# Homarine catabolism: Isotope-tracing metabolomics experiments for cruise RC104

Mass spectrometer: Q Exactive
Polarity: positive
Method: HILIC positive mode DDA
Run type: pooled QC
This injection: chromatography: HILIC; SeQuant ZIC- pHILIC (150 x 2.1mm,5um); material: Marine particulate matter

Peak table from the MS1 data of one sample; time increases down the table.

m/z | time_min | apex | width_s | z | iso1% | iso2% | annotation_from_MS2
568.2961 | 1.28 | 3.2e5 | 22 | 1 | 28 | 5 |
450.2330 | 1.41 | 9.9e4 | 34 | 1 | 21 | - |
392.1911 | 1.46 | 1.6e5 | 31 | - | - | - | C17H30NO9+
352.2478 | 1.53 | 1.7e5 | 22 | 1 | 18 | - | C20H34NO4+
514.2856 | 1.53 | 1.3e5 | 30 | - | - | - | C22H44NO12+
378.2635 | 1.53 | 9.9e4 | 18 | 1 | 27 | - |
273.1846 | 1.53 | 9.2e4 | 23 | 1 | 19 | - | C18H25O2+
315.1952 | 1.53 | 8.6e4 | 25 | 1 | 23 | - |
320.1701 | 1.56 | 8.4e5 | 27 | 1 | 15 | - | C14H26NO7+
380.2791 | 1.56 | 1.8e5 | 22 | 1 | 23 | 7 |
263.1640 | 1.56 | 1.2e5 | 22 | 1 | 20 | - | C16H23O3+
299.2002 | 1.56 | 8.6e4 | 28 | - | - | - | C20H27O2+
354.2634 | 1.56 | 8.6e4 | 24 | 1 | 24 | - |
289.1795 | 1.58 | 8.4e4 | 25 | 1 | 23 | - |
309.2268 | 1.58 | 7.3e4 | 26 | - | - | - |
217.1069 | 1.61 | 9.6e5 | 25 | 1 | 10 | - | C10H17O5+
234.1334 | 1.61 | 3.9e5 | 24 | 1 | 11 | - |
350.2169 | 1.61 | 2.0e5 | 20 | 1 | 16 | 5 |
262.1646 | 1.61 | 1.6e5 | 25 | 1 | 12 | - |
322.1856 | 1.61 | 1.3e5 | 24 | 1 | 16 | - |
266.1595 | 1.63 | 7.6e5 | 19 | 1 | 12 | - | C11H24NO6+
468.2435 | 1.63 | 5.9e5 | 19 | 1 | 23 | 4 | C20H38NO11+
249.1330 | 1.63 | 4.1e5 | 17 | 1 | 11 | - | C11H21O6+
99.0444 | 1.63 | 3.5e5 | 25 | - | - | - | C5H7O2+
496.2748 | 1.63 | 2.9e5 | 18 | 1 | 25 | - |
368.2275 | 1.63 | 1.3e5 | 17 | 1 | 17 | - |
294.1908 | 1.63 | 8.2e4 | 20 | - | - | - |
173.0807 | 1.66 | 2.4e5 | 24 | 1 | 10 | - |
287.1485 | 1.66 | 1.1e5 | 24 | 1 | 15 | - | C14H23O6+
396.2740 | 1.66 | 1.0e5 | 25 | 1 | 23 | - |
251.1850 | 1.66 | 7.5e4 | 25 | 1 | 15 | - |
323.1696 | 1.68 | 2.3e5 | 19 | 1 | 16 | - | C14H27O8+
340.1962 | 1.68 | 1.5e5 | 17 | 1 | 16 | - |
326.2322 | 1.68 | 1.3e5 | 19 | 1 | 17 | - | C18H32NO4+
314.2168 | 1.68 | 7.4e4 | 16 | - | - | - |
324.2013 | 1.68 | 7.4e4 | 22 | - | - | - |
270.1907 | 1.73 | 8.9e4 | 19 | - | - | - | C11H24O6 [M+NH4]+
99.0920 | 1.75 | 1.1e5 | 22 | - | - | - |
209.1382 | 1.75 | 8.8e4 | 21 | - | - | - |
338.1805 | 1.78 | 1.1e6 | 15 | 1 | 14 | 1 |
156.1382 | 1.80 | 1.2e5 | 26 | 1 | 12 | - |
284.1700 | 1.85 | 3.2e5 | 16 | 1 | 13 | - | C11H26NO7+
267.1435 | 1.85 | 1.7e5 | 16 | 1 | 13 | - |
398.2896 | 1.85 | 9.7e4 | 26 | 1 | 26 | - |
370.2583 | 1.87 | 1.0e5 | 31 | - | - | - | C20H36NO5+
344.2274 | 1.90 | 1.9e5 | 21 | 1 | 17 | - | C14H30O8 [M+NH4]+
215.1752 | 1.90 | 1.5e5 | 22 | 1 | 12 | - |
300.2012 | 1.95 | 2.9e5 | 18 | 1 | 12 | - | C12H26O7 [M+NH4]+
283.1747 | 1.95 | 8.8e4 | 19 | 1 | 14 | - |
198.1851 | 1.97 | 1.0e5 | 36 | 1 | 14 | - | C12H24NO+
226.1799 | 2.00 | 2.6e5 | 15 | 1 | 15 | - |
172.1330 | 2.00 | 1.1e5 | 34 | - | - | - |
245.1857 | 2.00 | 8.9e4 | 21 | - | - | - |
244.1904 | 2.02 | 3.2e5 | 15 | 1 | 14 | 4 | C13H26NO3+
289.2481 | 2.02 | 1.6e5 | 15 | 1 | 16 | - |
239.1486 | 2.05 | 4.0e5 | 16 | 1 | 10 | - |
256.1751 | 2.05 | 2.5e5 | 17 | 1 | 11 | - | C10H22O6 [M+NH4]+
100.0760 | 2.07 | 4.3e5 | 29 | - | - | - |
117.1024 | 2.10 | 2.4e5 | 21 | 1 | 5 | - |
114.0915 | 2.14 | 2.5e6 | 22 | 1 | 6 | - | C6H12NO+
195.1225 | 2.17 | 1.0e7 | 16 | 1 | 8 | 1 |
212.1490 | 2.17 | 2.6e6 | 16 | 1 | 8 | 1 |
240.1802 | 2.17 | 3.4e5 | 17 | 1 | 11 | - |
133.0859 | 2.17 | 2.8e5 | 16 | 1 | 6 | - |
177.1120 | 2.17 | 1.7e5 | 16 | 1 | 10 | - |
130.0862 | 2.17 | 1.6e5 | 25 | 1 | 8 | - |
453.3430 | 2.17 | 1.4e5 | 24 | 1 | 28 | - | C24H45N4O4+
89.0602 | 2.17 | 1.4e5 | 21 | - | - | - |
174.1123 | 2.17 | 7.2e4 | 28 | - | - | - |
97.0764 | 2.19 | 4.0e5 | 24 | - | - | - |
302.1958 | 2.19 | 1.4e5 | 14 | 1 | 18 | - |
216.1592 | 2.19 | 1.4e5 | 13 | 1 | 15 | - |
230.1748 | 2.19 | 7.4e4 | 10 | - | - | - |
340.2590 | 2.22 | 2.7e5 | 18 | 1 | 18 | - |
300.1649 | 2.26 | 7.8e4 | 11 | - | - | - | C11H26NO8+
352.1961 | 2.31 | 1.5e5 | 10 | 1 | 16 | - |
356.1910 | 2.33 | 1.3e5 | 8 | 1 | 14 | - | C14H30NO9+
227.1751 | 2.38 | 1.4e6 | 12 | 1 | 12 | - | C12H23N2O2+
202.1799 | 2.38 | 1.4e6 | 14 | 1 | 11 | - | 4-Hydroxy-1-(2-hydroxyethyl)-2,2,6,6-tetramethylpiperidine, C11H23NO2 [M+H]+
292.1750 | 2.38 | 1.8e5 | 6 | 1 | 13 | - |
344.2427 | 2.38 | 1.4e5 | 7 | 1 | 20 | - |
198.1487 | 2.38 | 1.2e5 | 5 | - | - | - |
316.2114 | 2.38 | 1.1e5 | 8 | - | - | - |
129.1022 | 2.38 | 8.8e4 | 18 | - | - | - |
151.0963 | 2.40 | 1.2e6 | 7 | 1 | 6 | - |
168.1229 | 2.40 | 1.0e6 | 7 | 1 | 6 | - |
239.1387 | 2.40 | 4.8e5 | 7 | 1 | 11 | - | C12H19N2O3+
370.1702 | 2.40 | 3.2e5 | 5 | 1 | 18 | - | C14H28NO10+
284.1964 | 2.40 | 2.7e5 | 8 | 1 | 13 | - |
312.1648 | 2.40 | 1.8e5 | 5 | - | - | - |
211.1439 | 2.40 | 1.6e5 | 7 | - | - | - |
188.1279 | 2.40 | 9.2e4 | 5 | - | - | - |
358.2067 | 2.40 | 9.1e4 | 5 | - | - | - |
229.1068 | 2.40 | 8.4e4 | 6 | - | - | - |
398.2015 | 2.40 | 8.2e4 | 5 | - | - | - |
438.2330 | 2.40 | 8.0e4 | 6 | - | - | - |
410.2015 | 2.40 | 7.8e4 | 6 | - | - | - |
287.2325 | 2.40 | 7.5e4 | 6 | - | - | - |
229.1544 | 2.40 | 7.4e4 | 7 | - | - | - |
196.1542 | 2.40 | 7.4e4 | 8 | - | - | - |
95.0859 | 2.40 | 7.2e4 | 7 | - | - | - |
217.1068 | 2.42 | 5.7e6 | 5 | 1 | 10 | - | C10H17O5+
280.1750 | 2.42 | 5.5e6 | 5 | 1 | 13 | - |
252.1438 | 2.42 | 3.6e6 | 5 | 1 | 10 | - |
173.0807 | 2.42 | 2.2e6 | 5 | 1 | 8 | - |
235.1173 | 2.42 | 2.0e6 | 5 | 1 | 10 | 4 |
257.0991 | 2.42 | 4.9e5 | 5 | - | - | - |
155.0701 | 2.42 | 4.2e5 | 5 | - | - | - |
111.0443 | 2.42 | 2.8e5 | 5 | - | - | - |
231.1700 | 2.42 | 1.9e5 | 7 | 1 | 13 | - |
203.1389 | 2.42 | 1.4e5 | 5 | - | - | - |
298.1491 | 2.42 | 1.3e5 | 5 | - | - | - |
485.3328 | 2.42 | 1.2e5 | 5 | - | - | - |
199.0963 | 2.42 | 9.6e4 | 5 | - | - | - |
308.2063 | 2.42 | 9.1e4 | 5 | - | - | - |
371.2649 | 2.42 | 8.2e4 | 5 | - | - | - |
110.0603 | 2.42 | 7.9e4 | 24 | - | - | - |
99.0444 | 2.42 | 7.6e4 | 7 | - | - | - |
284.1700 | 2.44 | 9.8e5 | 7 | 1 | 11 | - | C11H26NO7+
267.1435 | 2.44 | 3.2e5 | 7 | 1 | 11 | - | C11H23O7+
372.2488 | 2.44 | 1.3e5 | 5 | 1 | 19 | - | C18H34N3O5+
249.1330 | 2.44 | 1.2e5 | 9 | - | - | - |
206.1385 | 2.44 | 1.2e5 | 8 | - | - | - | Dexpanthenol, C9H19NO4 [M+H]+
132.1019 | 2.44 | 1.2e5 | 17 | - | - | - | C6H14NO2+
257.1128 | 2.51 | 1.3e5 | 23 | - | - | - | C11H17N2O5+
128.9535 | 2.73 | 1.5e5 | 176 | - | - | - |
260.1126 | 2.73 | 1.5e5 | 33 | 1 | 13 | - | C11H18NO6+
96.0448 | 2.78 | 4.1e5 | 30 | 1 | 5 | - |
123.0553 | 2.88 | 1.3e5 | 32 | 1 | 8 | - |
97.0400 | 3.05 | 9.6e4 | 31 | - | - | - |
163.1327 | 3.27 | 1.4e5 | 34 | - | - | - |
150.1123 | 3.74 | 6.6e5 | 44 | 1 | 6 | - |
163.1327 | 3.76 | 1.1e5 | 18 | - | - | - |
252.1088 | 3.79 | 3.3e5 | 35 | 1 | 12 | 2 | Deoxyadenosine, C10H13N5O3 [M+H]+
136.0617 | 3.79 | 1.1e5 | 37 | - | - | - |
116.0707 | 3.91 | 8.8e4 | 27 | 1 | 6 | - |
170.1174 | 3.93 | 8.3e4 | 32 | 1 | 12 | - |
121.0397 | 4.03 | 5.9e5 | 25 | 1 | 6 | - |
139.0501 | 4.05 | 4.9e5 | 26 | 1 | 7 | - | C6H7N2O2+
163.1327 | 4.08 | 1.2e5 | 69 | - | - | - |
124.0393 | 4.37 | 8.9e5 | 31 | - | - | - |
209.1032 | 4.64 | 2.0e5 | 26 | 1 | 8 | - | C9H13N4O2+
254.1608 | 4.64 | 1.6e5 | 28 | 1 | 11 | - |
192.0766 | 4.69 | 7.6e4 | 29 | - | - | - |
115.0868 | 4.74 | 7.9e4 | 29 | - | - | - |
132.1019 | 4.84 | 8.0e4 | 29 | - | - | - | C6H14NO2+
154.0531 | 4.86 | 7.4e4 | 25 | - | - | - |
268.1037 | 4.93 | 6.6e5 | 36 | 1 | 13 | 2 | C10H14N5O4+
141.1133 | 4.98 | 9.5e4 | 29 | 1 | 10 | - |
136.0617 | 5.20 | 6.6e6 | 29 | 1 | 8 | 2 | C5H6N5+
137.0587 | 5.20 | 4.2e5 | 28 | - | - | - |
139.0591 | 5.20 | 8.3e4 | 23 | - | - | - |
124.0405 | 5.25 | 9.0e4 | 7 | - | - | - |
182.0811 | 5.30 | 1.8e5 | 30 | 1 | 11 | - | C9H12NO3+
163.1327 | 5.47 | 1.2e5 | 25 | - | - | - |
107.9670 | 5.49 | 1.3e5 | 74 | - | - | - |
114.0664 | 5.56 | 1.5e5 | 25 | 1 | 5 | - |
163.1327 | 5.61 | 1.2e5 | 7 | - | - | - |
139.0518 | 5.78 | 7.1e4 | 12 | - | - | - |
154.0530 | 5.87 | 2.8e5 | 23 | - | - | - |
144.0686 | 5.89 | 1.0e6 | 14 | - | - | - |
199.1109 | 5.94 | 1.1e5 | 23 | - | - | - |
194.0844 | 5.98 | 9.4e4 | 26 | - | - | - |
100.0760 | 6.00 | 9.1e4 | 8 | - | - | - |
143.0653 | 6.04 | 6.2e5 | 12 | - | - | - |
163.1326 | 6.04 | 1.3e5 | 38 | 1 | 10 | 11 |
190.1015 | 6.11 | 7.6e4 | 29 | - | - | - |
140.0613 | 6.13 | 1.2e5 | 27 | 1 | 15 | - |
142.0619 | 6.15 | 2.6e5 | 26 | - | - | - |
174.0217 | 6.15 | 1.9e5 | 27 | - | - | - | C6H8NO3S+
100.0760 | 6.15 | 9.3e4 | 17 | - | - | - |
145.0781 | 6.17 | 5.6e6 | 26 | - | - | - |
196.1079 | 6.17 | 2.7e5 | 25 | 1 | 12 | - |
138.0547 | 6.20 | 4.6e7 | 27 | 1 | 8 | - |
146.0752 | 6.20 | 3.9e7 | 26 | 1 | 0 | - |
145.0720 | 6.20 | 1.0e7 | 26 | - | - | - |
144.0687 | 6.20 | 2.3e6 | 26 | - | - | - |
144.0749 | 6.20 | 1.5e6 | 26 | - | - | - |
143.0653 | 6.20 | 7.8e5 | 17 | - | - | - |
94.0655 | 6.20 | 4.0e5 | 26 | - | - | - |
204.1284 | 6.20 | 3.2e5 | 21 | - | - | - |
101.0826 | 6.20 | 3.0e5 | 26 | - | - | - |
139.0519 | 6.20 | 2.7e5 | 26 | - | - | - |
143.0716 | 6.20 | 2.4e5 | 26 | - | - | - |
64.0164 | 6.20 | 1.3e5 | 50 | - | - | - |
119.0605 | 6.20 | 9.8e4 | 23 | - | - | - |
125.0742 | 6.20 | 8.3e4 | 25 | - | - | - |
100.0792 | 6.20 | 8.0e4 | 23 | - | - | - |
144.9820 | 6.26 | 4.6e5 | 33 | - | - | - |
166.0643 | 6.29 | 7.4e4 | 131 | - | - | - |
61.0403 | 6.39 | 6.6e5 | 15 | 1 | 2 | - |
90.0918 | 6.44 | 3.3e5 | 20 | 1 | 5 | - |
100.0760 | 6.54 | 9.3e4 | 90 | - | - | - |
130.1590 | 6.62 | 1.7e5 | 41 | 1 | 11 | - |
166.0861 | 6.70 | 5.4e5 | 27 | 1 | 10 | - |
120.0809 | 6.70 | 3.4e5 | 24 | 1 | 9 | - |
118.1228 | 6.79 | 2.2e5 | 20 | 1 | 7 | - |
188.0916 | 6.89 | 8.3e4 | 24 | 1 | 12 | - |
155.0814 | 6.91 | 1.8e5 | 23 | 1 | 8 | - | C7H11N2O2+
138.0491 | 6.93 | 2.2e5 | 11 | - | - | - |
137.0457 | 7.00 | 3.3e6 | 24 | 1 | 8 | 2 |
138.0427 | 7.00 | 1.5e5 | 21 | - | - | - |
159.0276 | 7.00 | 1.1e5 | 21 | - | - | - |
128.9535 | 7.00 | 1.1e5 | 104 | - | - | - |
182.1036 | 7.03 | 4.9e5 | 23 | 1 | 9 | 2 |
99.0556 | 7.10 | 2.3e5 | 18 | 1 | 5 | - |
138.0548 | 7.15 | 1.6e6 | 6 | 1 | 7 | - |
146.0753 | 7.15 | 1.3e6 | 6 | - | - | - |
145.0720 | 7.15 | 3.4e5 | 6 | - | - | - |
145.0783 | 7.15 | 1.8e5 | 6 | - | - | - |
228.0976 | 7.19 | 7.3e4 | 21 | 1 | 12 | - |
144.1018 | 7.22 | 1.3e6 | 20 | 1 | 7 | - |
212.1392 | 7.24 | 2.2e5 | 21 | 1 | 11 | - |
113.1075 | 7.28 | 9.7e5 | 197 | - | - | - | C6H13N2+
132.1019 | 7.31 | 8.9e5 | 35 | 1 | 7 | - | C6H14NO2+
127.0727 | 7.36 | 3.4e6 | 20 | 1 | 3 | - |
184.0637 | 7.36 | 1.6e5 | 18 | - | - | - | C5H14NO4S+
128.0697 | 7.36 | 7.2e4 | 18 | - | - | - |
285.1441 | 7.41 | 3.6e6 | 26 | 1 | 15 | 1 | C13H21N2O5+
76.0763 | 7.41 | 3.3e6 | 21 | 1 | 3 | - |
144.9820 | 7.47 | 5.1e5 | 75 | - | - | - |
157.0971 | 7.50 | 8.3e5 | 19 | 1 | 7 | - |
112.0508 | 7.50 | 5.6e5 | 40 | 1 | 5 | - |
138.0548 | 7.56 | 2.5e6 | 5 | - | - | - |
146.0753 | 7.56 | 2.0e6 | 5 | - | - | - |
145.0720 | 7.56 | 5.1e5 | 5 | - | - | - |
145.0783 | 7.56 | 2.9e5 | 5 | - | - | - |
196.1079 | 7.56 | 1.7e5 | 6 | - | - | - |
136.0617 | 7.56 | 9.0e4 | 8 | - | - | - |
86.0969 | 7.59 | 1.0e5 | 24 | - | - | - |
160.0967 | 7.59 | 9.6e4 | 21 | - | - | - | C7H14NO3+
152.0705 | 7.61 | 2.7e5 | 19 | 1 | 8 | - |
106.0865 | 7.61 | 1.6e5 | 30 | - | - | - |
119.0833 | 7.63 | 1.6e5 | 8 | - | - | - |
89.1078 | 7.72 | 8.4e4 | 192 | - | - | - |
119.0833 | 7.79 | 4.7e5 | 8 | - | - | - |
118.0778 | 7.79 | 2.2e5 | 13 | - | - | - |
174.1123 | 7.83 | 8.6e4 | 26 | - | - | - | C8H16NO3+
117.7551 | 7.87 | 1.4e5 | 18 | - | - | - |
118.4187 | 7.87 | 1.3e5 | 12 | - | - | - |
118.0863 | 7.90 | 1.3e8 | 18 | 1 | 6 | - |
119.0833 | 7.90 | 7.8e5 | 14 | 1 | 8 | - |
176.1392 | 7.90 | 4.6e5 | 17 | - | - | - | C7H18N3O2+
64.0165 | 7.90 | 1.0e5 | 58 | - | - | - |
94.5459 | 7.90 | 7.9e4 | 45 | - | - | - |
141.0657 | 7.92 | 4.7e5 | 18 | 1 | 7 | - |
204.1229 | 7.92 | 3.3e5 | 20 | - | - | - | C9H18NO4+
118.0655 | 7.97 | 4.0e5 | 12 | - | - | - |
62.0607 | 7.97 | 2.3e5 | 122 | - | - | - |
82.0143 | 7.97 | 8.0e4 | 22 | - | - | - |
133.0719 | 8.01 | 2.7e5 | 16 | - | - | - |
118.0628 | 8.01 | 1.2e5 | 9 | - | - | - |
155.0538 | 8.01 | 1.1e5 | 15 | - | - | - |
242.1496 | 8.01 | 9.3e4 | 23 | - | - | - |
118.1101 | 8.01 | 8.3e4 | 12 | - | - | - |
61.0403 | 8.03 | 7.5e4 | 17 | - | - | - |
151.0351 | 8.03 | 7.5e4 | 51 | - | - | - |
152.0565 | 8.07 | 1.6e5 | 15 | - | - | - |
231.0282 | 8.07 | 7.3e4 | 19 | - | - | - |
198.0760 | 8.10 | 1.1e6 | 16 | 1 | 9 | 1 | C9H12NO4+
190.1072 | 8.10 | 1.8e5 | 162 | - | - | - | C8H16NO4+
118.0654 | 8.14 | 3.7e5 | 5 | - | - | - |
137.0457 | 8.19 | 2.0e5 | 19 | - | - | - |
150.0582 | 8.19 | 1.6e5 | 18 | 1 | 8 | - |
82.0143 | 8.19 | 7.1e4 | 12 | - | - | - |
160.0967 | 8.25 | 3.3e5 | 19 | - | - | - |
218.1385 | 8.28 | 8.3e4 | 22 | 1 | 14 | - | C10H20NO4+
194.0844 | 8.32 | 1.7e5 | 198 | - | - | - |
82.0142 | 8.32 | 7.3e4 | 10 | - | - | - |
94.0655 | 8.39 | 7.5e4 | 27 | - | - | - |
138.0548 | 8.44 | 1.2e7 | 18 | 1 | 8 | - |
347.1444 | 8.51 | 9.4e5 | 21 | 1 | 16 | 2 |
144.9820 | 8.51 | 4.9e5 | 125 | - | - | - |
301.1390 | 8.53 | 2.2e5 | 21 | 1 | 11 | - | C13H21N2O6+
95.0442 | 8.55 | 1.1e5 | 69 | - | - | - |
174.1123 | 8.55 | 9.1e4 | 26 | - | - | - | C8H16NO3+
82.0143 | 8.55 | 7.2e4 | 12 | - | - | - |
118.0863 | 8.60 | 6.5e6 | 5 | 1 | 6 | - |
146.0753 | 8.60 | 8.1e5 | 5 | - | - | - |
145.0720 | 8.60 | 1.8e5 | 8 | - | - | - |
122.0064 | 8.64 | 1.4e5 | 109 | 1 | 16 | - |
112.0508 | 8.67 | 2.2e5 | 19 | 1 | 6 | - |
244.0926 | 8.67 | 1.3e5 | 17 | 1 | 15 | - |
82.0143 | 8.67 | 9.8e4 | 14 | - | - | - |
143.0814 | 8.69 | 8.7e6 | 16 | 1 | 7 | - |
97.0764 | 8.69 | 4.8e5 | 20 | 1 | 6 | - |
158.1538 | 8.69 | 2.6e5 | 36 | - | - | - |
197.0083 | 8.69 | 7.4e4 | 61 | - | - | - |
128.0706 | 8.69 | 7.1e4 | 25 | - | - | - |
181.1213 | 8.74 | 7.4e4 | 21 | - | - | - |
178.1072 | 8.76 | 2.4e6 | 19 | 1 | 7 | 1 | C7H16NO4+
175.1076 | 8.76 | 1.6e5 | 18 | 1 | 11 | - | C7H15N2O3+
183.0283 | 8.78 | 8.7e4 | 47 | 1 | 15 | - |
182.0314 | 8.78 | 7.6e4 | 52 | - | - | - |
162.1123 | 8.81 | 1.5e6 | 19 | 1 | 7 | 1 |
181.0307 | 8.81 | 3.0e5 | 55 | - | - | - |
139.0501 | 8.81 | 2.4e5 | 70 | - | - | - |
197.1144 | 8.83 | 2.2e5 | 15 | 1 | 9 | - |
153.0536 | 8.85 | 9.0e4 | 16 | - | - | - |
152.0565 | 8.87 | 3.5e6 | 16 | 1 | 6 | 1 | C5H6N5O+
148.0966 | 8.87 | 1.2e6 | 27 | 1 | 6 | 1 | C6H14NO3+
144.1018 | 8.87 | 1.4e5 | 16 | 1 | 7 | - |
312.9999 | 8.87 | 8.8e4 | 58 | - | - | - |
104.0709 | 8.89 | 1.3e6 | 180 | 1 | 4 | - |
146.1174 | 8.89 | 3.3e5 | 18 | 1 | 8 | - |
168.0687 | 8.89 | 1.7e5 | 15 | 1 | 7 | 5 |
236.1490 | 8.92 | 2.1e6 | 19 | 1 | 12 | 1 |
121.0318 | 8.97 | 5.2e6 | 16 | 1 | 4 | 4 | C4H9O2S+
82.0143 | 9.01 | 9.3e4 | 22 | - | - | - |
189.1232 | 9.03 | 1.7e5 | 18 | 1 | 9 | - | C8H17N2O3+
165.0579 | 9.03 | 1.4e5 | 15 | - | - | - |
160.0967 | 9.05 | 8.8e5 | 19 | 1 | 7 | - | C7H14NO3+
180.1017 | 9.05 | 3.5e5 | 16 | 1 | 11 | - |
227.9801 | 9.07 | 3.5e5 | 48 | 1 | 11 | 12 |
225.9822 | 9.07 | 3.0e5 | 48 | 1 | 12 | - |
129.1022 | 9.07 | 1.3e5 | 16 | - | - | - | C6H13N2O+
166.0861 | 9.07 | 1.2e5 | 18 | 1 | 13 | - |
130.0862 | 9.21 | 7.2e4 | 38 | 1 | 10 | - | C6H12NO2+
87.0922 | 9.23 | 6.5e5 | 247 | 1 | 5 | - |
82.0143 | 9.30 | 1.1e5 | 10 | - | - | - |
173.0470 | 9.33 | 1.2e5 | 51 | 1 | 6 | - |
155.0813 | 9.40 | 4.3e6 | 17 | 1 | 7 | - | C7H11N2O2+
146.0810 | 9.40 | 1.5e5 | 18 | 1 | 9 | - |
142.0516 | 9.41 | 1.4e5 | 112 | - | - | - |
171.0490 | 9.46 | 1.3e5 | 51 | - | - | - |
146.1174 | 9.49 | 2.8e5 | 16 | 1 | 9 | - | C7H16NO2+
143.0484 | 9.49 | 1.6e5 | 92 | - | - | - |
158.1175 | 9.49 | 1.2e5 | 29 | 1 | 11 | - |
82.0143 | 9.49 | 1.2e5 | 11 | - | - | - |
70.0658 | 9.55 | 5.8e5 | 21 | 1 | 4 | - |
116.0707 | 9.58 | 6.9e6 | 17 | 1 | 0 | - |
117.0741 | 9.58 | 3.8e5 | 17 | 1 | 3 | - |
82.0143 | 9.58 | 1.4e5 | 7 | - | - | - |
125.0379 | 9.60 | 7.9e5 | 124 | 1 | 4 | - |
106.0865 | 9.60 | 6.7e5 | 20 | 1 | 4 | - |
124.0437 | 9.65 | 2.3e5 | 123 | - | - | - |
141.0507 | 9.67 | 1.2e6 | 110 | - | - | - |
198.0888 | 9.67 | 9.8e4 | 15 | - | - | - |
144.1018 | 9.74 | 1.5e6 | 15 | 1 | 7 | - |
152.0705 | 9.74 | 1.5e5 | 15 | 1 | 9 | - |
96.0812 | 9.74 | 9.3e4 | 156 | - | - | - |
166.0460 | 9.77 | 5.4e5 | 178 | - | - | - |
82.0143 | 9.84 | 1.3e5 | 41 | - | - | - |
155.0102 | 9.84 | 1.1e5 | 44 | - | - | - |
134.0811 | 9.86 | 4.5e5 | 33 | 1 | 5 | - |
142.0862 | 9.86 | 1.5e5 | 17 | - | - | - |
174.1487 | 9.88 | 7.8e4 | 17 | 1 | 12 | - |
118.0864 | 9.90 | 1.6e6 | 5 | - | - | - |
138.0548 | 9.90 | 4.6e5 | 5 | - | - | - |
155.0813 | 9.90 | 1.1e5 | 5 | - | - | - |
143.0814 | 9.92 | 1.2e6 | 17 | 1 | 6 | - |
166.0861 | 9.92 | 2.8e5 | 16 | 1 | 10 | - |
133.0989 | 9.95 | 1.0e5 | 13 | - | - | - |
132.1018 | 9.96 | 2.0e7 | 17 | 1 | 7 | - |
160.0967 | 10.03 | 4.8e5 | 19 | 1 | 7 | - | C7H14NO3+
148.0425 | 10.07 | 1.3e5 | 16 | - | - | - |
137.0512 | 10.11 | 1.8e5 | 4 | - | - | - |
145.0607 | 10.11 | 1.2e5 | 38 | - | - | - |
135.0759 | 10.20 | 7.6e4 | 16 | - | - | - |
63.0270 | 10.22 | 2.0e5 | 10 | - | - | - |
135.0473 | 10.24 | 9.5e7 | 16 | 1 | 6 | 5 |
136.0467 | 10.24 | 7.4e5 | 18 | - | - | - |
134.6421 | 10.26 | 1.4e5 | 11 | - | - | - |
182.0811 | 10.26 | 1.4e5 | 32 | - | - | - |
135.4544 | 10.26 | 1.3e5 | 14 | - | - | - |
162.1123 | 10.28 | 2.0e6 | 23 | 1 | 8 | 1 | C7H16NO3+
160.1331 | 10.28 | 1.4e5 | 17 | 1 | 10 | - |
146.1174 | 10.31 | 2.8e6 | 17 | 1 | 7 | - | C7H16NO2+
130.0629 | 10.37 | 1.6e5 | 17 | 1 | 11 | - |
129.0659 | 10.39 | 1.2e7 | 15 | 1 | 6 | - |
100.0397 | 10.39 | 1.2e5 | 18 | - | - | - |
236.1490 | 10.41 | 7.6e6 | 18 | 1 | 11 | 1 | C10H22NO5+
141.0063 | 10.41 | 3.2e5 | 50 | - | - | - |
144.0654 | 10.41 | 1.1e5 | 27 | - | - | - |
161.0919 | 10.48 | 3.6e5 | 23 | 1 | 8 | - |
187.1076 | 10.50 | 6.5e5 | 18 | 1 | 7 | - |
499.0563 | 10.51 | 7.1e4 | 45 | - | - | - |
181.0374 | 10.53 | 1.0e5 | 52 | - | - | - |
874.0729 | 10.56 | 8.5e4 | 36 | - | - | - |
551.0612 | 10.58 | 2.1e5 | 35 | - | - | - |
721.0543 | 10.58 | 1.9e5 | 56 | 1 | 7 | 26 |
555.0553 | 10.58 | 1.4e5 | 42 | 1 | 58 | 30 |
713.0660 | 10.60 | 3.2e6 | 51 | 1 | 9 | 78 |
711.0690 | 10.60 | 2.6e6 | 51 | 1 | 10 | - |
709.0721 | 10.60 | 1.3e6 | 52 | 1 | 10 | - |
340.0469 | 10.60 | 3.8e5 | 42 | - | - | - |
177.0434 | 10.60 | 3.4e5 | 43 | - | - | - |
707.0751 | 10.60 | 3.1e5 | 52 | 1 | 9 | - |
554.0567 | 10.60 | 2.2e5 | 36 | - | - | - |
716.0602 | 10.60 | 2.0e5 | 49 | - | - | - |
446.0532 | 10.60 | 1.6e5 | 37 | 1 | 24 | 57 |
285.0466 | 10.60 | 1.3e5 | 48 | - | - | - |
444.0562 | 10.60 | 1.3e5 | 44 | 1 | 37 | - |
181.9861 | 10.60 | 1.2e5 | 70 | - | - | - |
393.0499 | 10.60 | 8.7e4 | 46 | - | - | - |
872.0758 | 10.60 | 8.6e4 | 33 | - | - | - |
283.0495 | 10.60 | 7.3e4 | 39 | - | - | - |
717.0601 | 10.62 | 1.4e6 | 51 | 1 | 7 | 40 |
272.1336 | 10.62 | 5.2e5 | 17 | 1 | 10 | - |
179.0404 | 10.62 | 3.1e5 | 49 | - | - | - |
